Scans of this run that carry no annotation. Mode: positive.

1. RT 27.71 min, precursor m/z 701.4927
[684.286] 164, [683.421] 1000, [666.419] 337, [665.450] 599, [659.411] 90,
[658.521] 244, [657.449] 646, [656.511] 84, [655.306] 124, [640.462] 73,
[639.544] 179, [617.488] 142, [592.388] 109, [591.422] 202, [575.272] 78,
[574.298] 213, [573.343] 112, [564.839] 161, [557.524] 74, [544.245] 89,
[532.278] 86, [518.434] 95, [516.120] 74, [476.884] 109, [475.240] 84,
[474.376] 117, [458.258] 79, [457.334] 156

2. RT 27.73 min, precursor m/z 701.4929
[684.550] 180, [683.407] 1000, [667.420] 91, [666.326] 228, [665.352] 621,
[659.350] 90, [658.461] 214, [657.379] 616, [656.381] 93, [655.412] 103,
[642.521] 70, [639.399] 84, [632.970] 82, [632.374] 120, [617.314] 71,
[591.424] 298, [574.238] 219, [573.227] 225, [564.050] 67, [560.537] 63,
[541.308] 75, [540.334] 71, [532.292] 84, [489.337] 79, [475.328] 102,
[457.353] 156, [420.455] 63, [419.251] 147

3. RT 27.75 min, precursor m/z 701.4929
[684.386] 302, [683.398] 1000, [666.347] 247, [665.366] 673, [659.471] 84,
[658.538] 153, [657.477] 530, [656.559] 86, [655.664] 67, [654.894] 118,
[640.526] 117, [639.453] 154, [632.655] 94, [600.391] 84, [591.436] 362,
[574.463] 238, [573.438] 69, [558.407] 119, [541.412] 82, [532.247] 104,
[493.227] 117, [476.188] 113, [475.173] 97, [474.327] 102, [458.320] 86,
[457.275] 197, [419.255] 87, [348.185] 80

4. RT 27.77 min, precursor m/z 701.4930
[684.422] 124, [683.477] 1000, [666.395] 289, [665.368] 526, [659.490] 85,
[658.472] 253, [657.473] 534, [656.245] 76, [655.333] 177, [640.549] 98,
[639.404] 74, [633.795] 87, [633.027] 102, [600.322] 75, [592.516] 78,
[591.332] 200, [575.305] 69, [574.393] 200, [573.495] 89, [541.295] 92,
[518.433] 83, [475.307] 78, [474.458] 136, [458.291] 107, [457.247] 200,
[447.339] 66, [419.376] 96, [348.081] 79

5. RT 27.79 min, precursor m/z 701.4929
[684.561] 169, [683.459] 1000, [681.434] 124, [666.418] 171, [665.453] 653,
[659.278] 117, [658.395] 278, [657.359] 482, [656.159] 99, [655.202] 162,
[639.391] 149, [634.320] 59, [633.503] 110, [632.646] 66, [617.382] 74,
[601.470] 67, [592.473] 85, [591.411] 256, [574.232] 182, [573.385] 116,
[558.547] 109, [518.410] 74, [475.125] 117, [474.303] 59, [457.361] 181,
[446.350] 60, [431.275] 89, [420.677] 77

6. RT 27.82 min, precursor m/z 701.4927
[684.423] 212, [683.425] 1000, [666.422] 225, [665.447] 490, [659.490] 120,
[658.670] 201, [657.408] 545, [656.441] 110, [655.440] 168, [641.407] 108,
[639.390] 208, [633.649] 94, [632.702] 125, [592.753] 94, [592.166] 114,
[591.447] 403, [584.357] 59, [574.337] 176, [573.410] 89, [564.600] 147,
[557.478] 90, [518.358] 59, [475.349] 138, [474.752] 65, [474.176] 140,
[457.356] 149, [419.216] 59, [365.362] 81

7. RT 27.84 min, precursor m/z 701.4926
[684.404] 214, [683.350] 1000, [666.496] 227, [665.464] 542, [659.445] 108,
[658.522] 200, [657.434] 512, [655.177] 157, [640.541] 110, [639.415] 167,
[632.662] 221, [631.857] 99, [602.410] 94, [600.196] 85, [591.359] 220,
[575.354] 86, [574.542] 155, [565.118] 96, [541.395] 141, [532.242] 90,
[528.358] 78, [518.348] 76, [475.390] 163, [474.275] 92, [458.396] 87,
[457.362] 205, [419.422] 92, [365.271] 123

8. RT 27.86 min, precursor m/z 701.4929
[684.372] 87, [683.338] 1000, [667.284] 113, [666.374] 231, [665.344] 478,
[659.476] 143, [658.527] 250, [657.410] 463, [656.501] 57, [655.911] 62,
[655.292] 129, [640.325] 101, [639.466] 133, [632.512] 91, [592.551] 73,
[591.393] 255, [574.500] 153, [573.407] 80, [564.645] 83, [558.281] 86,
[532.317] 60, [518.410] 61, [475.356] 70, [474.157] 114, [458.352] 84,
[457.281] 194, [431.283] 71, [419.171] 94

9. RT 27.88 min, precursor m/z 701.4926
[701.491] 1000, [684.396] 46, [683.412] 414, [666.429] 75, [665.323] 208,
[659.664] 51, [658.452] 83, [657.436] 226, [656.409] 49, [640.536] 60,
[639.477] 75, [633.628] 70, [631.866] 29, [617.443] 33, [600.492] 33,
[592.566] 39, [591.424] 77, [575.464] 35, [574.456] 86, [573.360] 46,
[565.944] 29, [564.774] 36, [541.533] 30, [532.360] 29, [518.271] 33,
[475.376] 46, [474.275] 54, [457.240] 89

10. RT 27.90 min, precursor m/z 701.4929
[684.326] 200, [683.504] 1000, [681.692] 85, [666.474] 264, [665.338] 532,
[658.488] 221, [657.390] 657, [656.397] 80, [639.315] 162, [633.850] 69,
[632.554] 146, [601.377] 62, [600.462] 195, [592.582] 97, [591.543] 336,
[574.274] 127, [573.387] 107, [564.746] 156, [558.417] 77, [541.266] 112,
[532.333] 68, [518.337] 76, [475.263] 213, [474.408] 102, [458.419] 146,
[457.421] 209, [431.369] 90, [348.095] 75

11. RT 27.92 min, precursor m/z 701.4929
[684.411] 171, [683.440] 1000, [667.457] 66, [666.506] 260, [665.448] 663,
[659.228] 168, [658.208] 243, [657.368] 459, [656.281] 189, [655.424] 162,
[654.256] 67, [642.579] 63, [639.457] 178, [633.650] 111, [632.728] 101,
[617.372] 246, [592.510] 121, [591.299] 240, [586.503] 85, [559.341] 97,
[540.403] 74, [532.336] 93, [475.280] 135, [474.416] 71, [458.359] 73,
[457.377] 277, [428.710] 67, [334.186] 81

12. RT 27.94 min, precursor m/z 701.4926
[684.582] 219, [683.459] 1000, [666.416] 166, [665.523] 573, [659.602] 142,
[658.467] 196, [657.472] 617, [656.297] 85, [655.425] 122, [654.875] 96,
[640.486] 81, [639.557] 101, [633.102] 85, [618.376] 81, [617.419] 80,
[592.302] 102, [591.403] 246, [574.170] 154, [573.143] 80, [572.321] 77,
[564.731] 107, [557.588] 91, [503.430] 81, [475.413] 96, [474.354] 98,
[458.433] 95, [457.281] 332, [419.434] 82

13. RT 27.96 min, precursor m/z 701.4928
[684.429] 297, [683.364] 1000, [681.483] 123, [666.458] 208, [665.338] 691,
[659.296] 74, [658.455] 255, [657.461] 777, [656.150] 82, [655.043] 150,
[641.391] 65, [640.666] 90, [639.376] 192, [632.969] 93, [592.425] 93,
[591.379] 307, [584.772] 67, [574.435] 245, [558.379] 65, [540.234] 63,
[519.465] 79, [501.380] 154, [497.339] 70, [493.224] 63, [475.259] 136,
[458.530] 131, [457.292] 254, [419.267] 67

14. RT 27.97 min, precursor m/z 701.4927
[684.525] 180, [683.449] 1000, [666.478] 144, [665.375] 501, [658.489] 184,
[657.446] 445, [656.605] 75, [655.406] 116, [654.677] 65, [640.459] 121,
[639.506] 131, [632.922] 80, [632.012] 68, [617.541] 170, [591.464] 188,
[575.462] 80, [574.319] 105, [533.117] 75, [532.235] 78, [518.334] 75,
[475.359] 60, [474.324] 153, [458.339] 159, [457.374] 181, [431.253] 65,
[419.166] 131, [365.202] 77, [348.383] 60

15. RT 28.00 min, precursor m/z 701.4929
[684.465] 83, [683.364] 1000, [667.511] 56, [666.460] 275, [665.449] 412,
[659.308] 86, [658.560] 146, [657.353] 547, [656.441] 88, [655.264] 116,
[640.282] 71, [639.470] 156, [633.627] 116, [618.366] 64, [617.145] 72,
[591.610] 179, [574.408] 175, [573.377] 117, [564.748] 179, [541.495] 99,
[532.399] 89, [518.485] 59, [501.178] 71, [475.367] 97, [458.347] 105,
[457.143] 172, [431.027] 81, [419.064] 83

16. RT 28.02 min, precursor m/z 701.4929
[684.375] 131, [683.437] 1000, [667.399] 76, [666.321] 171, [665.385] 564,
[658.894] 70, [658.338] 196, [657.434] 501, [656.348] 98, [654.862] 113,
[640.314] 175, [639.409] 124, [634.082] 77, [632.235] 165, [602.325] 70,
[600.601] 69, [592.307] 84, [591.455] 272, [574.258] 186, [573.291] 119,
[547.133] 64, [544.484] 80, [475.314] 164, [474.227] 87, [458.212] 104,
[457.238] 133, [419.228] 137, [377.147] 76

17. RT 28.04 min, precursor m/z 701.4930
[684.422] 167, [683.371] 1000, [666.388] 146, [665.372] 593, [659.453] 62,
[658.517] 157, [657.448] 379, [656.386] 93, [655.502] 145, [654.150] 59,
[640.457] 111, [639.588] 86, [632.843] 62, [631.935] 57, [592.519] 77,
[591.321] 158, [574.427] 106, [560.265] 55, [541.274] 54, [540.381] 58,
[532.290] 65, [518.355] 52, [475.400] 163, [474.350] 88, [458.430] 56,
[457.411] 171, [420.301] 58, [419.286] 60

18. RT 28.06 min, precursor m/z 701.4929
[684.517] 134, [683.418] 1000, [666.558] 270, [665.375] 521, [658.488] 164,
[657.453] 374, [655.856] 111, [655.346] 90, [641.881] 85, [639.477] 141,
[632.622] 176, [617.584] 92, [591.367] 231, [574.348] 130, [573.569] 82,
[572.342] 113, [564.438] 87, [563.630] 75, [559.320] 83, [546.260] 90,
[541.347] 89, [518.190] 80, [501.173] 123, [475.241] 132, [474.364] 77,
[457.353] 184, [420.208] 80, [419.439] 101

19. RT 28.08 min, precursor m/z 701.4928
[684.336] 253, [683.381] 1000, [666.475] 267, [665.461] 519, [659.495] 177,
[658.570] 213, [657.365] 673, [656.494] 229, [655.250] 199, [642.455] 88,
[639.446] 326, [633.452] 91, [631.762] 108, [617.286] 119, [602.339] 96,
[600.189] 117, [592.583] 136, [591.355] 346, [574.492] 464, [573.362] 110,
[563.805] 98, [532.412] 108, [475.239] 125, [474.267] 178, [458.311] 188,
[431.314] 131, [419.353] 108, [391.305] 94

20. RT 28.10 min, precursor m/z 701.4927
[684.529] 102, [683.427] 1000, [667.487] 132, [666.410] 285, [665.430] 584,
[659.504] 122, [658.434] 113, [657.395] 510, [656.340] 134, [655.551] 123,
[643.121] 78, [639.569] 135, [633.017] 95, [632.301] 118, [617.393] 97,
[600.286] 102, [591.364] 226, [588.423] 66, [574.387] 86, [564.657] 67,
[563.629] 102, [541.445] 85, [540.544] 91, [532.513] 142, [500.554] 90,
[475.477] 122, [474.352] 68, [457.327] 113

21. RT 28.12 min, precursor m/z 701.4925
[684.559] 181, [683.327] 1000, [666.475] 224, [665.414] 413, [659.435] 124,
[658.457] 247, [657.454] 578, [656.428] 88, [655.253] 122, [640.450] 72,
[639.382] 98, [632.480] 97, [631.600] 76, [617.423] 124, [592.421] 94,
[591.336] 252, [575.325] 61, [574.283] 254, [573.263] 115, [541.361] 74,
[540.483] 62, [532.382] 135, [475.190] 64, [458.276] 91, [457.303] 186,
[432.294] 88, [431.428] 83, [419.327] 62

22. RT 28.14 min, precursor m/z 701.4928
[684.375] 199, [683.509] 1000, [666.464] 284, [665.327] 609, [658.461] 266,
[657.442] 618, [656.381] 127, [655.576] 86, [654.779] 162, [640.399] 146,
[639.604] 88, [632.815] 252, [631.612] 107, [592.423] 116, [591.411] 318,
[584.402] 132, [575.080] 94, [574.315] 231, [573.408] 132, [557.303] 102,
[544.341] 90, [518.488] 85, [501.181] 85, [475.347] 219, [474.377] 147,
[457.422] 199, [431.262] 124, [419.500] 157

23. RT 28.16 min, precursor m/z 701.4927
[684.545] 226, [683.437] 1000, [681.323] 83, [666.712] 199, [666.192] 175,
[665.393] 762, [659.431] 219, [658.487] 200, [657.531] 668, [656.568] 148,
[655.343] 215, [643.274] 87, [640.570] 89, [632.492] 105, [592.560] 126,
[591.484] 363, [574.335] 243, [573.400] 133, [564.648] 96, [558.360] 150,
[541.343] 81, [532.389] 119, [501.467] 92, [475.203] 156, [474.331] 139,
[458.216] 125, [457.421] 185, [365.323] 122

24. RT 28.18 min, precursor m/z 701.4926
[684.504] 267, [683.342] 1000, [667.264] 70, [666.443] 74, [665.440] 757,
[658.427] 317, [657.454] 733, [656.445] 288, [654.877] 100, [639.201] 91,
[632.851] 74, [617.054] 119, [602.037] 88, [591.371] 416, [585.313] 76,
[584.313] 86, [574.464] 185, [573.666] 90, [564.749] 83, [563.802] 124,
[559.428] 82, [532.350] 134, [518.576] 118, [501.081] 73, [475.294] 180,
[457.376] 292, [414.342] 77, [365.222] 94

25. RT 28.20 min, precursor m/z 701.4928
[701.499] 1000, [684.532] 66, [683.448] 368, [666.429] 101, [665.443] 260,
[659.436] 37, [658.543] 97, [657.361] 216, [655.389] 67, [654.577] 44,
[642.449] 27, [641.439] 33, [639.437] 54, [632.763] 45, [632.073] 34,
[617.457] 43, [616.688] 32, [591.509] 106, [585.317] 38, [574.365] 88,
[573.414] 42, [563.907] 28, [540.328] 30, [501.236] 30, [475.322] 56,
[457.325] 91, [431.225] 31, [334.335] 27

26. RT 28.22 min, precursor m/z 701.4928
[684.389] 265, [683.418] 1000, [666.461] 357, [665.427] 705, [659.677] 123,
[658.478] 342, [657.388] 494, [655.514] 69, [640.329] 95, [639.508] 138,
[632.810] 278, [618.468] 69, [616.759] 133, [600.572] 85, [592.342] 90,
[591.444] 196, [586.716] 78, [575.346] 95, [574.313] 289, [565.394] 71,
[563.810] 73, [541.460] 104, [518.263] 73, [501.416] 73, [475.352] 83,
[458.457] 75, [457.280] 303, [414.441] 76

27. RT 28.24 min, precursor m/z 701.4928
[685.337] 111, [684.483] 302, [683.378] 1000, [666.465] 374, [665.452] 733,
[658.563] 426, [657.374] 703, [656.298] 163, [640.419] 172, [639.430] 162,
[632.627] 321, [617.412] 172, [602.283] 121, [592.496] 89, [591.418] 465,
[574.406] 284, [573.468] 144, [544.330] 195, [540.159] 160, [518.338] 174,
[501.399] 181, [493.178] 105, [475.289] 101, [474.332] 189, [457.154] 138,
[419.279] 161, [391.388] 146, [348.406] 111

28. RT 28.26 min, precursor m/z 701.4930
[684.351] 156, [683.389] 1000, [666.351] 223, [665.446] 591, [659.473] 99,
[658.495] 276, [657.402] 514, [656.334] 70, [655.396] 72, [643.071] 70,
[641.382] 138, [639.425] 178, [632.863] 162, [617.400] 132, [592.474] 93,
[591.503] 298, [574.473] 186, [573.446] 87, [564.707] 107, [558.251] 85,
[548.328] 70, [528.322] 79, [476.196] 82, [475.305] 136, [474.171] 72,
[458.286] 110, [457.372] 170, [365.188] 103

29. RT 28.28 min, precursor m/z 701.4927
[684.407] 203, [683.395] 1000, [666.218] 117, [665.394] 448, [659.484] 86,
[658.478] 233, [657.405] 360, [656.450] 74, [655.405] 143, [640.582] 79,
[639.487] 217, [633.319] 80, [632.635] 71, [617.312] 129, [591.518] 247,
[586.338] 81, [574.424] 135, [564.727] 154, [546.396] 73, [518.466] 108,
[476.380] 91, [475.302] 83, [461.300] 79, [457.283] 193, [428.817] 87,
[419.438] 127, [365.290] 115, [348.351] 82

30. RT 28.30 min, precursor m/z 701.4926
[684.490] 180, [683.426] 1000, [666.303] 169, [665.357] 605, [658.454] 248,
[657.446] 354, [656.621] 54, [655.477] 62, [654.775] 59, [639.568] 182,
[632.709] 125, [617.457] 74, [616.856] 59, [592.448] 57, [591.425] 153,
[575.286] 53, [574.484] 122, [573.653] 54, [572.809] 56, [564.756] 77,
[518.352] 114, [475.402] 83, [474.342] 52, [458.327] 75, [457.313] 129,
[419.372] 100, [391.233] 50, [366.300] 52

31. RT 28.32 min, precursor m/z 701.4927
[684.550] 226, [683.404] 1000, [666.508] 279, [665.335] 584, [659.325] 88,
[658.374] 162, [657.452] 518, [656.532] 88, [655.158] 80, [641.434] 87,
[640.501] 90, [639.482] 82, [633.608] 75, [632.747] 168, [617.325] 84,
[592.470] 77, [591.450] 244, [574.810] 103, [574.169] 87, [573.391] 116,
[564.528] 71, [541.456] 80, [519.447] 95, [518.256] 152, [501.435] 72,
[493.306] 141, [458.384] 78, [457.277] 70

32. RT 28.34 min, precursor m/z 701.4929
[684.461] 87, [683.439] 1000, [672.447] 59, [666.395] 151, [665.414] 431,
[659.397] 95, [658.487] 163, [657.442] 392, [656.548] 104, [655.524] 93,
[654.729] 71, [640.429] 63, [639.453] 82, [632.888] 62, [632.221] 131,
[592.555] 63, [591.503] 234, [575.433] 56, [574.520] 188, [573.544] 91,
[564.629] 82, [558.365] 107, [518.320] 87, [474.177] 66, [457.293] 149,
[429.135] 60, [376.252] 55, [365.336] 65

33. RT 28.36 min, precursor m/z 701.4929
[684.237] 237, [683.402] 1000, [666.520] 202, [665.385] 635, [659.555] 193,
[658.415] 302, [657.403] 375, [656.489] 143, [655.655] 76, [655.016] 155,
[640.390] 248, [639.494] 108, [632.754] 94, [617.309] 111, [602.398] 123,
[600.510] 74, [592.438] 107, [591.422] 229, [584.243] 90, [575.181] 81,
[574.341] 120, [573.499] 86, [564.995] 116, [558.454] 77, [475.346] 144,
[458.089] 78, [457.326] 173, [348.334] 123

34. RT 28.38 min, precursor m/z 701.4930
[684.521] 155, [683.398] 1000, [681.449] 53, [666.451] 152, [665.437] 557,
[658.590] 104, [657.425] 414, [656.463] 86, [655.613] 55, [654.840] 53,
[640.442] 58, [639.529] 209, [617.568] 61, [603.539] 54, [592.412] 128,
[591.449] 273, [587.125] 74, [575.401] 111, [574.509] 101, [573.311] 78,
[564.851] 86, [552.030] 52, [541.364] 102, [496.274] 56, [462.460] 53,
[457.319] 173, [431.370] 67, [419.433] 59

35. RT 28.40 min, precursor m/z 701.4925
[684.331] 117, [683.395] 1000, [681.343] 114, [666.342] 141, [665.430] 359,
[659.319] 71, [658.547] 90, [657.493] 319, [656.032] 67, [655.260] 109,
[654.445] 62, [640.552] 59, [639.501] 101, [632.953] 73, [617.469] 59,
[602.505] 84, [592.520] 51, [591.284] 184, [574.328] 195, [573.294] 76,
[558.345] 55, [557.373] 52, [544.224] 66, [542.501] 49, [541.447] 55,
[474.348] 142, [458.207] 55, [457.319] 125

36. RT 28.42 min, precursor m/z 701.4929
[684.558] 280, [684.042] 90, [683.350] 1000, [666.428] 279, [665.393] 550,
[660.437] 125, [659.418] 130, [658.408] 87, [657.437] 401, [656.476] 133,
[655.724] 108, [639.434] 59, [633.859] 83, [632.884] 130, [631.800] 76,
[618.337] 78, [617.600] 71, [600.303] 61, [592.155] 60, [591.330] 156,
[584.185] 136, [574.481] 133, [564.467] 62, [540.369] 68, [475.345] 146,
[474.426] 111, [458.368] 60, [457.337] 187

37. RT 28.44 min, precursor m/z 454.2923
[418.858] 66, [418.327] 44, [417.309] 145, [413.240] 42, [412.136] 320,
[411.094] 1000, [409.103] 92, [407.260] 52, [397.048] 125, [394.281] 48,
[386.872] 436, [385.926] 69, [385.133] 431, [384.453] 101, [370.079] 54,
[369.311] 218, [368.750] 231, [353.245] 43, [338.727] 68, [337.178] 101,
[336.153] 343, [329.126] 109, [301.345] 41, [281.165] 102, [273.281] 50,
[227.149] 79, [226.135] 163, [209.179] 321

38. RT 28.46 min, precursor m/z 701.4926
[684.519] 239, [683.503] 1000, [666.534] 281, [665.474] 685, [664.164] 86,
[659.382] 145, [658.410] 315, [657.467] 654, [656.393] 168, [655.538] 238,
[654.583] 131, [640.496] 278, [639.440] 245, [633.087] 102, [591.587] 216,
[575.207] 141, [574.401] 165, [564.643] 111, [541.356] 101, [532.483] 87,
[518.375] 183, [493.308] 91, [475.457] 106, [459.223] 83, [458.348] 115,
[457.286] 284, [365.300] 91, [348.220] 114

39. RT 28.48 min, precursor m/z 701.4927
[684.367] 188, [683.487] 1000, [666.515] 296, [665.398] 542, [658.434] 121,
[657.477] 422, [656.511] 158, [655.311] 136, [640.282] 83, [639.049] 83,
[633.172] 87, [632.400] 72, [602.404] 102, [592.400] 75, [591.533] 172,
[575.339] 84, [574.567] 102, [573.432] 116, [564.899] 117, [556.567] 121,
[516.380] 64, [501.157] 63, [474.223] 94, [457.288] 338, [447.272] 129,
[431.323] 92, [419.284] 66, [410.832] 61

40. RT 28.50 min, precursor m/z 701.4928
[701.494] 1000, [684.543] 52, [683.436] 572, [666.422] 183, [665.361] 305,
[659.231] 58, [658.401] 88, [657.390] 224, [656.460] 48, [655.680] 42,
[641.516] 35, [640.512] 55, [639.367] 56, [632.841] 64, [617.479] 36,
[592.722] 38, [591.549] 149, [574.504] 61, [573.475] 44, [564.624] 79,
[544.402] 36, [518.440] 35, [496.938] 36, [493.139] 32, [475.121] 32,
[474.349] 52, [457.274] 38, [431.523] 42

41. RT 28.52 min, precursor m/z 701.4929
[684.337] 116, [683.423] 1000, [666.468] 252, [665.372] 519, [659.258] 95,
[658.425] 215, [657.441] 403, [656.442] 78, [655.425] 122, [640.472] 86,
[632.611] 97, [600.397] 57, [592.483] 74, [591.378] 225, [574.478] 58,
[573.490] 109, [564.747] 63, [557.391] 62, [540.141] 60, [532.403] 78,
[519.490] 64, [517.616] 61, [475.311] 137, [458.321] 58, [457.431] 133,
[420.187] 63, [419.170] 61, [365.273] 60

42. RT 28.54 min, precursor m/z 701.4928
[684.492] 211, [683.473] 1000, [666.436] 318, [665.304] 598, [658.408] 232,
[657.428] 427, [656.106] 96, [655.366] 103, [641.447] 81, [640.539] 156,
[639.301] 232, [633.612] 153, [632.724] 146, [592.298] 99, [591.367] 149,
[574.407] 153, [573.265] 83, [564.713] 107, [563.487] 61, [558.287] 73,
[546.436] 67, [501.166] 103, [493.296] 64, [475.261] 127, [457.328] 168,
[431.404] 107, [419.173] 103, [365.303] 69

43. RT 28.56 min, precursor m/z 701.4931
[684.557] 162, [683.418] 1000, [666.359] 164, [665.434] 674, [659.415] 84,
[658.529] 244, [657.400] 709, [656.400] 155, [655.519] 165, [640.449] 152,
[632.642] 159, [617.332] 77, [600.471] 102, [592.412] 85, [591.411] 251,
[585.282] 98, [574.520] 127, [573.500] 125, [565.663] 79, [564.684] 140,
[558.209] 87, [541.322] 75, [532.386] 126, [518.422] 82, [501.315] 92,
[475.341] 128, [457.294] 168, [348.332] 92

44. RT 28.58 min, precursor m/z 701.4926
[684.524] 147, [683.366] 1000, [681.425] 70, [666.338] 265, [665.381] 688,
[658.528] 108, [657.443] 591, [656.784] 64, [656.202] 115, [655.338] 145,
[654.549] 115, [640.531] 86, [617.434] 74, [599.536] 70, [592.354] 115,
[591.648] 116, [574.550] 276, [573.463] 86, [565.577] 78, [563.754] 113,
[558.338] 130, [532.261] 70, [475.399] 152, [474.393] 97, [457.149] 80,
[429.283] 110, [419.350] 79, [365.419] 121

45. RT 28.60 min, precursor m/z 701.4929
[684.490] 206, [683.440] 1000, [666.326] 211, [665.386] 679, [664.431] 96,
[659.313] 126, [658.411] 221, [657.572] 605, [656.257] 91, [642.469] 111,
[641.487] 117, [639.367] 156, [637.403] 86, [633.876] 100, [632.742] 229,
[603.378] 89, [591.308] 264, [575.531] 89, [574.521] 240, [574.003] 103,
[565.785] 166, [547.123] 91, [528.349] 121, [518.447] 113, [475.211] 293,
[457.296] 135, [419.061] 120, [365.251] 87

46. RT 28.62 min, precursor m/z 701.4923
[684.519] 156, [683.409] 1000, [666.744] 196, [666.189] 166, [665.432] 739,
[660.330] 93, [658.319] 217, [657.336] 523, [656.437] 107, [655.714] 126,
[654.840] 154, [642.519] 72, [640.527] 182, [639.422] 203, [632.722] 205,
[592.545] 225, [591.327] 360, [585.544] 84, [575.609] 102, [574.294] 146,
[564.710] 256, [558.360] 96, [518.463] 79, [501.372] 130, [476.385] 82,
[457.300] 195, [447.250] 96, [419.210] 113

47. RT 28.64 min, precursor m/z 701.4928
[684.524] 228, [683.419] 1000, [681.567] 68, [666.470] 207, [665.388] 556,
[659.583] 101, [658.519] 160, [657.510] 453, [656.529] 131, [640.472] 94,
[639.633] 221, [632.676] 300, [617.312] 127, [592.429] 148, [591.266] 307,
[574.295] 124, [564.754] 122, [563.679] 87, [560.441] 69, [558.445] 73,
[540.402] 69, [518.402] 67, [475.445] 87, [474.292] 76, [458.410] 120,
[457.298] 148, [433.279] 95, [292.292] 82

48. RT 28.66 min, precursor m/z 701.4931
[684.522] 143, [683.438] 1000, [665.458] 800, [659.505] 90, [658.397] 149,
[657.417] 493, [656.678] 105, [655.371] 172, [641.397] 81, [640.334] 122,
[639.470] 84, [633.942] 83, [632.316] 97, [592.381] 220, [591.448] 180,
[576.472] 79, [574.387] 412, [573.480] 82, [546.622] 124, [541.492] 96,
[532.426] 89, [475.235] 108, [474.171] 135, [457.118] 141, [445.428] 80,
[429.123] 105, [420.293] 85, [348.202] 111

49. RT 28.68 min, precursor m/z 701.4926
[684.358] 136, [683.380] 1000, [666.311] 378, [665.347] 571, [659.562] 113,
[658.461] 140, [657.435] 381, [656.639] 94, [655.357] 149, [639.480] 84,
[633.208] 64, [632.693] 139, [631.868] 79, [617.477] 66, [600.386] 77,
[591.546] 172, [590.848] 64, [574.421] 157, [564.642] 104, [563.641] 68,
[557.339] 99, [541.338] 87, [532.448] 90, [475.243] 59, [458.446] 62,
[457.395] 136, [434.293] 66, [431.405] 93

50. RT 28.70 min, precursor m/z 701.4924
[684.655] 185, [683.404] 1000, [667.475] 129, [666.492] 366, [665.411] 707,
[658.385] 370, [657.405] 693, [655.362] 175, [654.570] 107, [641.430] 102,
[639.277] 177, [633.953] 125, [631.873] 123, [601.470] 104, [600.555] 131,
[591.375] 348, [575.444] 106, [574.668] 244, [573.380] 95, [564.845] 105,
[540.533] 117, [532.328] 155, [518.399] 83, [475.344] 113, [457.273] 267,
[431.246] 143, [420.025] 85, [249.299] 85

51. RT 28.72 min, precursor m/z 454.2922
[421.301] 111, [417.334] 193, [413.200] 89, [411.984] 275, [411.189] 1000,
[397.210] 196, [395.181] 163, [387.038] 189, [386.139] 601, [385.099] 642,
[369.172] 300, [343.202] 67, [336.220] 420, [329.258] 77, [327.902] 83,
[327.223] 97, [318.962] 146, [318.002] 87, [317.130] 121, [287.030] 91,
[281.239] 117, [251.164] 71, [248.847] 92, [227.073] 100, [226.248] 329,
[217.042] 73, [210.224] 407, [209.161] 271

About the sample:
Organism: Thalassiosira pseudonana
Mass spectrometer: Thermo Scientific LTQ FT Ultra
Study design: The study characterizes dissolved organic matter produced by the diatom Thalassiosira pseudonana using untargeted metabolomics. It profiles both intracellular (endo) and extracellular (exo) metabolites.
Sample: method: reverse phase LC, LTQ FT Ultra, ESI positive; extract: 90:10 water:acetonitrile
Title: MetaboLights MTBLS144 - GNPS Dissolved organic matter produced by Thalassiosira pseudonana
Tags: Thalassiosira pseudonana
